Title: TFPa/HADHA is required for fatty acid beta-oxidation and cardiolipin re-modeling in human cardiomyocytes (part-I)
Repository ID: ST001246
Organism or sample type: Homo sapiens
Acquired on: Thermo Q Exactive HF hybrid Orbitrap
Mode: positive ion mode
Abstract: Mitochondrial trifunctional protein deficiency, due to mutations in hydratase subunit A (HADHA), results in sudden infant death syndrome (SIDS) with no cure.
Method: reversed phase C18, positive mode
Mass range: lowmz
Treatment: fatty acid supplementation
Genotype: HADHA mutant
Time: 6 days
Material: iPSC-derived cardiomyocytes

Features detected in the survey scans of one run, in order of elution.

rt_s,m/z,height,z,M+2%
536,217.9682,1.7e5,-,-
537,129.1023,6.5e5,-,-
537,214.1087,2.5e5,-,-
537,797.7850,1.9e5,1,-
538,450.3579,2.1e5,-,-
538,214.9535,2.0e5,-,-
538,213.2303,1.9e5,-,-
539,371.2404,3.9e5,-,-
539,350.2542,2.2e5,-,-
539,149.0164,2.1e5,-,-
539,429.2401,1.9e5,-,-
541,435.3218,3.2e5,-,-
541,317.1148,6.3e5,-,-
541,216.9227,6.0e5,-,-
541,130.1536,2.3e5,-,-
541,218.9198,2.2e5,-,-
541,537.3945,1.7e5,-,-
541,226.9513,7.8e5,-,-
541,414.2696,6.4e5,-,-
541,196.1591,2.0e5,-,-
541,158.9640,1.9e5,-,-
542,210.3156,1.7e5,-,-
542,579.2925,2.5e5,-,-
543,130.1616,6.0e5,-,-
543,206.8940,1.6e5,-,-
543,214.0704,2.5e5,-,-
543,288.9219,1.6e5,-,-
544,303.1470,2.0e5,-,-
544,149.0299,2.2e5,-,-
544,196.1804,1.8e5,-,-
544,210.0841,2.1e5,-,-
544,130.1543,2.0e5,-,-
544,626.6078,1.7e5,-,-
545,135.0837,5.1e5,-,-
545,213.2314,2.0e5,-,-
546,220.9345,1.7e5,-,-
546,464.3734,4.4e5,1,-
546,124.0870,3.4e5,-,-
546,198.1767,2.6e5,-,-
547,187.0575,4.3e5,-,-
